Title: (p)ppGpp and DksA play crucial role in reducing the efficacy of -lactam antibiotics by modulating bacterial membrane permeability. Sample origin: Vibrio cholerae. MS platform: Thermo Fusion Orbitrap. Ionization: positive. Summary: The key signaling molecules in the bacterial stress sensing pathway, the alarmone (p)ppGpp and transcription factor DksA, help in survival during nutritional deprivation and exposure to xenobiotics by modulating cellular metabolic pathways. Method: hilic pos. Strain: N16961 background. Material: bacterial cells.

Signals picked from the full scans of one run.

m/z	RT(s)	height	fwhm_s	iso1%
454.6051	271	1.6e4	53	-
466.5846	271	1.5e4	50	-
618.4444	271	1.4e4	28	-
435.6450	271	1.1e4	48	-
118.0652	271	9.9e3	35	-
299.9566	271	9.9e3	23	-
602.4706	271	9.6e3	27	-
616.4472	271	9.3e3	28	-
468.0087	271	8.3e3	16	-
555.7834	271	8.2e3	16	-
617.7368	271	8.1e3	16	-
530.5352	271	7.7e3	44	-
258.1701	271	7.2e3	11	-
326.1096	271	7.0e3	18	-
571.5309	271	6.9e3	51	-
189.8900	271	6.5e3	34	-
181.1053	271	5.7e3	12	-
499.5957	271	5.6e3	14	-
230.8101	271	5.6e3	20	-
470.5792	272	3.1e4	57	-
219.1340	272	2.6e4	18	-
558.4885	272	1.4e4	46	-
298.0969	272	1.0e4	83	-
286.9122	272	8.8e3	7	-
474.5739	272	8.7e3	51	-
131.0492	272	6.9e3	21	-
378.1022	272	6.5e3	18	-
306.2429	272	6.4e3	137	-
248.9562	274	1.3e4	12	-
721.5067	274	1.2e4	27	49
620.4416	274	1.2e4	43	-
373.8893	274	9.8e3	23	-
469.8715	274	8.5e3	14	-
207.1591	274	6.7e3	75	-
124.0870	274	6.7e3	101	-
556.4913	274	5.6e3	16	-
468.5819	276	3.2e4	59	-
318.0118	276	2.5e4	20	-
486.5532	276	2.5e4	57	-
247.2169	276	2.1e4	11	-
315.9307	276	1.4e4	25	-
541.8070	276	1.2e4	18	-
364.0655	276	1.1e4	20	-
192.0398	276	1.0e4	23	-
539.8094	276	8.5e3	12	-
553.3690	276	6.8e3	50	-
104.9924	276	6.2e3	23	-
258.0375	276	5.6e3	12	-
493.6036	276	5.4e3	12	-
394.0761	278	8.6e4	20	14
204.0867	278	8.1e4	21	9
244.0792	278	7.7e4	16	7
222.0972	278	4.6e4	20	-
241.9980	278	3.1e4	23	-
484.5559	278	2.6e4	51	-
175.0017	278	2.6e4	27	-
103.0543	278	2.1e4	23	-
186.0761	278	1.7e4	21	-
467.8741	278	1.4e4	20	-
342.0868	278	1.4e4	9	-
631.7132	278	1.2e4	14	-
482.5587	278	1.1e4	50	-
615.7394	278	1.1e4	18	-
224.0778	278	1.1e4	18	-
116.0166	278	1.0e4	142	-
692.3767	278	9.6e3	41	-
688.4913	278	9.4e3	85	-
246.1449	278	9.4e3	12	-
526.5406	278	8.6e3	50	-
696.3715	278	8.5e3	23	-
564.4805	278	7.4e3	39	-
317.9281	278	7.2e3	18	-
375.8866	278	6.8e3	20	-
710.3478	278	6.5e3	14	-
708.3508	278	6.4e3	25	-
354.9415	278	5.4e3	11	-
333.9857	280	5.3e4	20	-
136.1122	280	4.3e4	16	-
407.9183	280	3.6e4	21	-
483.8482	280	2.3e4	20	-
391.9444	280	2.3e4	18	-
157.0761	280	1.7e4	18	-
290.1711	280	1.4e4	11	-
485.8455	280	1.4e4	18	-
225.1962	280	1.3e4	213	-
465.8770	280	1.3e4	20	-
138.0550	280	1.2e4	27	-
393.9416	280	1.2e4	18	-
149.0598	280	1.0e4	27	-
634.4183	280	1.0e4	37	-
320.0090	280	1.0e4	18	-
226.0241	280	9.5e3	23	-
636.4157	280	9.3e3	34	-
411.9130	280	9.2e3	20	-
633.7108	280	9.1e3	14	-
629.7162	280	6.5e3	11	-
219.0765	280	5.8e3	14	-
180.1019	281	3.9e4	21	-
409.9156	281	2.7e4	21	-
335.9830	281	2.2e4	20	-
481.8509	281	2.0e4	18	-
557.7808	281	1.1e4	18	-
559.7781	281	9.5e3	16	-
525.2809	281	8.6e3	39	-
543.8043	281	8.6e3	16	-
133.0990	281	8.2e3	21	-
299.0541	281	6.5e3	75	-
705.6458	281	6.0e3	11	-
451.9002	281	5.6e3	12	-
188.0706	283	5.2e4	21	15
208.0137	283	3.8e4	21	-
194.9457	283	3.3e4	9	-
306.8341	283	2.8e4	7	-
232.9015	283	2.7e4	9	-
290.8603	283	2.2e4	7	-
268.8783	283	2.1e4	7	-
216.9277	283	1.8e4	9	-
382.7641	283	1.7e4	7	-
380.7667	283	1.6e4	7	-
308.8316	283	1.6e4	7	-
247.0939	283	1.4e4	91	-
456.6967	283	9.6e3	7	-
218.0924	283	7.2e3	21	-
199.2057	283	6.3e3	27	-
701.4093	283	6.3e3	28	-
285.0830	285	7.1e4	9	-
323.0389	285	5.8e4	11	-
297.0582	285	3.0e4	204	-
360.9948	285	2.2e4	11	-
839.2889	285	8.2e3	37	-
162.0761	287	6.3e4	11	-
159.0917	287	4.9e4	21	12
153.0407	287	4.2e4	20	-
621.7798	287	1.5e4	23	-
144.0656	287	1.5e4	11	-
617.7853	287	1.3e4	25	-
478.0376	287	7.3e3	16	-
469.9201	288	2.2e4	32	-
460.9624	288	2.1e4	21	-
206.1006	288	1.4e4	21	-
360.2130	288	7.7e3	11	-
287.1064	288	7.4e3	14	-
146.0601	288	6.3e3	18	-
828.9415	290	2.7e4	18	25
158.0838	290	1.2e4	12	-
286.0782	290	1.1e4	16	-
130.0652	290	1.1e4	9	-
289.1255	290	7.3e3	16	-
583.8061	290	5.7e3	7	-
304.0889	290	5.4e3	11	-
282.0834	292	5.5e4	18	13
315.1048	292	2.2e4	18	-
757.0061	292	1.9e4	14	-
182.1176	292	1.7e4	29	-
298.0782	292	1.5e4	18	-
299.1100	292	1.5e4	16	-
810.9702	292	1.5e4	16	-
135.0302	292	1.2e4	14	-
313.0893	292	1.1e4	14	-
888.2380	292	1.1e4	11	-
886.9001	292	1.1e4	16	-
904.8720	292	1.0e4	16	-
455.9433	292	9.9e3	30	-
306.0486	292	9.3e3	7	-
381.0169	292	9.1e3	16	-
706.0983	292	9.0e3	13	-
900.8765	292	8.8e3	14	-
321.0471	292	8.7e3	16	-
681.0586	292	8.5e3	11	-
780.0302	292	8.4e3	13	-
281.0996	292	7.7e3	14	-
334.1763	292	7.0e3	16	-
589.1727	294	7.8e4	14	21
753.0116	294	6.3e4	18	23
627.1285	294	5.6e4	14	22
300.0939	294	5.3e4	16	13
435.9409	294	4.2e4	23	-
737.0378	294	3.6e4	16	-
663.1053	294	2.6e4	14	20
288.0938	294	2.6e4	18	-
183.0626	294	2.5e4	18	-
382.0108	294	2.2e4	21	-
826.9443	294	2.1e4	16	-
962.1710	294	2.1e4	14	44
453.9461	294	1.6e4	23	-
156.0516	294	1.5e4	18	-
338.0499	294	1.4e4	18	-
245.1149	294	1.2e4	16	-
285.3761	294	1.1e4	11	-
282.8308	294	1.0e4	11	-
419.9667	294	9.7e3	18	-
399.9828	294	9.5e3	18	-
814.9649	294	8.9e3	13	-
409.2716	294	7.9e3	68	-
168.0517	294	7.7e3	11	-
337.0658	294	7.6e3	11	-
328.1365	294	7.3e3	13	-
326.0498	294	6.3e3	11	-
407.0327	294	6.2e3	18	-
598.1968	294	5.6e3	7	-
332.1202	294	5.6e3	9	-
307.0782	294	5.4e3	9	-
323.0521	296	4.6e4	20	-
153.0538	296	3.5e4	18	-
320.0393	296	3.1e4	18	-
739.0349	296	2.5e4	16	26
184.0466	296	2.3e4	16	-
423.0065	296	2.1e4	20	-
316.0888	296	2.0e4	16	-
202.1438	296	1.1e4	18	-
850.2821	296	1.1e4	9	-
331.0999	296	1.0e4	16	-
382.0671	296	9.7e3	16	-
314.0732	296	9.3e3	13	-
151.0489	296	8.9e3	13	-
343.1480	296	7.8e3	13	-
434.3126	296	7.8e3	16	-
888.8976	296	7.4e3	16	-
302.1500	296	7.2e3	11	-
113.0459	296	6.9e3	18	-
721.0638	296	6.8e3	11	-
603.1310	296	5.5e3	9	-
283.0912	297	5.0e4	16	-
344.0369	297	3.9e4	20	13
272.0990	297	3.3e4	16	15
175.0900	297	2.1e4	7	-
812.9675	297	2.0e4	16	-
471.9174	297	1.8e4	23	-
116.0529	297	1.5e4	89	-
565.1750	297	1.1e4	13	-
566.1828	297	1.1e4	11	-
946.1973	297	8.6e3	13	-
581.1009	297	7.3e3	16	-
270.0832	297	6.7e3	14	-
110.0350	297	6.6e3	11	-
146.1652	297	6.3e3	11	-
328.0630	297	6.2e3	13	-
960.8330	297	5.9e3	13	-
433.9434	299	7.7e4	21	12
184.1332	299	6.9e4	7	-
380.0135	299	5.9e4	21	-
902.8744	299	1.4e4	14	-
665.1025	299	1.0e4	14	-
437.9387	299	7.8e3	14	-
362.9741	299	6.9e3	21	-
103.0616	299	6.4e3	11	-
245.0881	299	6.1e3	11	-
221.1384	299	6.0e3	18	-
545.8499	301	4.5e4	23	-
529.8759	301	3.2e4	23	-
203.1390	301	2.5e4	9	-
527.8787	301	2.3e4	25	-
547.8472	301	2.3e4	23	-
417.9694	301	2.2e4	23	-
619.7824	301	2.0e4	27	-
531.8732	301	1.4e4	21	-
693.7149	301	1.3e4	11	-
601.8115	301	1.3e4	21	-
507.8758	301	1.1e4	32	-
509.8732	301	1.0e4	25	-
306.8341	301	9.6e3	7	-
679.7384	301	9.4e3	32	-
473.9149	301	7.8e3	23	-
511.9049	301	7.6e3	20	-
570.8717	301	5.8e3	23	-
543.8526	303	3.1e4	25	-
603.8083	303	1.5e4	29	-
239.1061	303	1.2e4	13	-
677.7412	303	1.2e4	11	-
240.1707	303	1.0e4	11	-
605.8058	303	9.1e3	29	-
675.7439	303	8.0e3	7	-
146.1176	303	7.9e3	9	-
216.9276	303	7.1e3	9	-
753.6706	303	5.9e3	7	-
166.1227	305	6.3e4	7	-
314.2075	305	1.9e4	7	-
391.9443	305	9.2e3	7	-
290.2690	305	8.0e3	66	-
360.2130	306	5.0e4	13	18
374.2286	306	1.5e4	9	-
407.9183	306	1.3e4	9	-
409.9156	306	1.3e4	7	-
122.0965	306	9.2e3	14	-
191.1038	306	7.7e3	55	-
716.5226	306	7.0e3	73	-
174.1489	306	6.7e3	7	-
289.2375	306	6.2e3	39	-
137.0652	306	5.7e3	20	-
708.3508	306	5.6e3	16	-
264.7554	308	3.7e4	25	-
100.1122	308	2.6e4	9	-
115.0867	308	2.6e4	9	-
213.8472	308	1.3e4	37	-
562.4831	308	1.3e4	21	-
251.2046	308	1.1e4	140	-
859.5726	308	9.1e3	18	-
840.6405	308	8.8e3	18	-
167.0815	308	8.7e3	12	-
334.3034	308	6.9e3	146	-
263.2492	308	6.1e3	30	-
86.0602	308	5.7e3	18	-
167.1179	310	5.7e4	7	-
186.8283	310	3.7e4	57	-
300.1918	310	2.7e4	37	-
117.1387	310	2.6e4	130	-
188.8252	310	2.4e4	25	-
287.7798	310	1.5e4	23	-
304.7427	310	1.5e4	23	-
558.4885	310	1.4e4	21	-
482.5586	310	1.4e4	20	-
620.4415	310	1.2e4	25	-
142.1339	310	1.1e4	7	-
238.1726	310	1.0e4	7	-
192.1747	310	1.0e4	82	-
374.6556	310	9.8e3	21	-
843.5985	310	9.3e3	18	-
838.6435	310	9.3e3	21	-
880.5019	310	8.3e3	16	-
836.6457	310	8.2e3	18	-
283.2245	310	8.2e3	107	-
300.1377	310	8.0e3	11	-
866.5255	310	7.6e3	14	-
365.7072	310	6.7e3	20	-
885.4575	310	6.5e3	16	-
821.7079	310	6.2e3	20	-
903.4289	310	5.9e3	14	-
537.1659	310	5.8e3	27	-
320.7167	312	4.8e4	25	-
410.6233	312	4.1e4	25	-
412.6207	312	3.6e4	21	-
141.1023	312	3.3e4	9	-
560.4858	312	1.8e4	21	-
134.1176	312	1.6e4	7	-
289.7772	312	1.3e4	37	-
887.4549	312	8.4e3	14	-
845.5961	312	8.0e3	18	-
474.5739	312	7.7e3	28	-
497.5981	312	7.7e3	18	-
775.8551	312	7.7e3	18	-
861.5702	312	7.5e3	16	-
908.3842	312	7.2e3	16	-
824.6666	312	7.0e3	18	-
800.7789	312	5.8e3	16	-
400.6415	312	5.6e3	16	-
262.7580	313	7.6e4	37	-
159.1128	313	4.8e4	11	-
479.1873	313	4.6e4	7	-
144.1020	313	3.6e4	12	-
116.8910	313	2.3e4	59	-
466.5845	313	1.7e4	21	-
248.7813	313	1.5e4	36	-
472.3494	313	1.3e4	9	-
602.4705	313	1.1e4	23	-
296.7286	313	1.0e4	32	-
446.5912	313	8.6e3	20	-
540.5174	313	8.1e3	18	-
356.6845	313	7.7e3	28	-
382.6699	313	6.3e3	11	-
794.7875	313	6.2e3	18	-
260.7609	315	7.1e4	25	-
113.1074	315	4.4e4	201	-
318.7196	315	4.2e4	23	-
394.6493	315	4.1e4	23	-
156.0422	315	3.3e4	12	-
322.7140	315	3.1e4	23	-
176.1394	315	2.6e4	12	-
472.5764	315	2.5e4	23	-
454.6050	315	2.1e4	21	-
340.6855	315	1.9e4	23	-
618.4443	315	1.6e4	21	-
526.5404	315	1.3e4	18	-
222.7960	315	1.3e4	21	-
298.1165	315	1.1e4	9	-
361.7124	315	1.1e4	21	-
324.7114	315	1.1e4	20	-
345.7385	315	1.1e4	36	-
495.6010	315	1.1e4	16	-
636.4157	315	1.1e4	20	-
271.8059	315	1.0e4	20	-
437.6424	315	1.0e4	20	-
548.5064	315	9.3e3	32	-
266.7531	315	7.9e3	32	-
282.7519	315	7.8e3	14	-
450.6106	315	7.8e3	18	-
430.6168	315	7.0e3	16	-
842.6381	315	6.8e3	18	-
690.3796	315	6.7e3	16	-
419.6711	315	6.3e3	12	-
102.0340	315	6.3e3	69	-
282.2793	315	6.1e3	43	-
847.5933	315	5.8e3	12	-
260.1605	317	4.1e4	12	-
470.5792	317	3.6e4	21	-
246.7840	317	3.6e4	36	-
484.5559	317	2.9e4	21	-
544.5117	317	2.5e4	21	-
378.6752	317	2.0e4	21	-
452.6077	317	1.9e4	21	-
139.9147	317	1.9e4	62	-
